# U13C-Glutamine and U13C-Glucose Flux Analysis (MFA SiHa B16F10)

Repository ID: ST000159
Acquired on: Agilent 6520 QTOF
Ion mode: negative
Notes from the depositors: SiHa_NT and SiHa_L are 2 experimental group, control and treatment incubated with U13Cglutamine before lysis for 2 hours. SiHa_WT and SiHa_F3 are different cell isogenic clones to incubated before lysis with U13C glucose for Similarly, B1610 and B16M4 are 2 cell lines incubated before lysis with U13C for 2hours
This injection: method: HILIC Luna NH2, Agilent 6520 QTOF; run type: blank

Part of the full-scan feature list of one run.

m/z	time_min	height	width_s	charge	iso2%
724.797	23.67	1.0e3	40	-	-
361.192	23.67	9.3e2	56	-	-
448.989	23.68	1.4e3	57	-	-
503.838	23.68	1.4e3	164	-	-
698.789	23.68	1.2e3	24	-	-
340.979	23.68	1.1e3	42	-	-
314.983	23.68	1.0e3	39	-	-
336.064	23.68	9.5e2	7	-	-
564.850	23.68	9.4e2	9	-	-
291.102	23.68	9.2e2	12	-	-
483.885	23.70	1.9e3	89	-	-
265.004	23.70	1.7e3	112	-	-
235.922	23.70	1.3e3	26	-	-
334.147	23.70	1.1e3	18	-	-
865.742	23.72	1.5e3	253	-	-
450.938	23.72	1.3e3	42	-	-
498.845	23.72	1.0e3	21	-	-
625.821	23.72	1.0e3	24	-	-
338.063	23.72	9.4e2	21	-	-
263.101	23.73	1.1e3	16	-	-
330.908	23.73	9.8e2	6	-	-
433.977	23.75	9.6e2	37	-	-
168.969	23.77	2.0e3	10	-	-
294.991	23.77	1.8e3	12	-	-
252.924	23.77	1.0e3	9	-	-
665.807	23.77	1.0e3	16	-	-
146.032	23.78	1.1e3	15	-	-
256.876	23.78	1.0e3	15	-	-
516.844	23.82	2.0e3	21	-	-
272.883	23.82	1.3e3	9	-	-
374.859	23.83	1.6e3	10	-	-
680.795	23.83	1.3e3	95	-	-
138.981	23.85	1.1e3	13	-	-
542.857	23.87	1.0e3	85	-	-
486.872	23.87	9.2e2	21	-	-
866.735	23.88	1.1e3	7	1	-
625.823	23.88	1.0e3	37	-	-
356.003	23.90	1.0e3	5	-	-
360.934	23.90	9.3e2	5	-	-
707.787	23.92	9.5e2	99	-	-
254.955	23.92	9.3e2	8	-	-
313.986	23.95	1.1e3	11	-	-
698.783	23.95	1.1e3	7	-	-
296.885	23.97	1.2e3	10	-	-
806.988	23.97	1.2e3	95	-	-
485.885	23.97	9.3e2	15	-	-
157.124	23.98	9.2e2	21	-	-
443.871	24.00	1.7e3	125	-	-
252.927	24.00	1.1e3	7	-	-
296.891	24.02	1.3e3	6	-	-
256.877	24.02	1.0e3	13	-	-
563.850	24.03	1.1e3	12	-	-
254.911	24.05	1.9e3	12	-	-
332.887	24.05	1.5e3	49	-	-
743.763	24.05	1.2e3	258	-	-
703.797	24.05	1.1e3	60	-	-
138.982	24.05	1.0e3	10	-	-
263.100	24.05	9.7e2	12	-	-
358.000	24.07	1.2e3	21	-	-
664.784	24.08	1.8e3	209	-	-
392.855	24.08	1.4e3	65	-	-
787.764	24.08	1.4e3	121	-	-
522.846	24.08	1.3e3	72	-	-
176.944	24.08	1.2e3	9	-	-
882.750	24.10	1.5e3	202	-	-
417.873	24.10	1.1e3	15	-	-
620.823	24.12	1.2e3	46	-	-
314.985	24.12	1.0e3	10	-	-
576.823	24.13	1.4e3	95	-	-
276.976	24.13	1.1e3	11	-	-
436.857	24.13	9.7e2	25	-	-
422.864	24.15	2.0e3	150	-	-
350.913	24.15	1.4e3	6	-	-
334.146	24.15	9.8e2	37	-	-
177.042	24.17	2.0e3	126	-	-
459.832	24.17	1.3e3	96	-	-
881.758	24.17	1.2e3	17	-	-
324.946	24.17	1.1e3	83	-	-
674.799	24.18	1.4e3	46	-	-
252.926	24.18	1.1e3	28	-	-
438.960	24.18	9.4e2	19	-	-
444.950	24.20	1.5e3	13	-	-
763.765	24.20	1.0e3	42	-	-
192.073	24.20	1.0e3	9	-	-
460.974	24.20	9.8e2	7	-	-
276.928	24.22	1.9e3	35	-	-
400.863	24.22	1.9e3	115	-	-
294.987	24.22	1.5e3	27	-	-
157.945	24.22	1.2e3	7	-	-
556.803	24.22	1.0e3	7	-	-
272.945	24.23	1.1e3	8	-	-
291.104	24.23	9.7e2	23	-	-
168.966	24.25	1.5e3	39	-	-
256.962	24.25	1.3e3	40	-	-
708.788	24.25	1.1e3	15	-	-
777.776	24.25	1.1e3	72	-	-
561.835	24.27	1.8e3	6	-	-
686.787	24.27	9.2e2	66	-	-
193.056	24.28	1.9e3	121	-	-
450.940	24.28	1.5e3	33	-	-
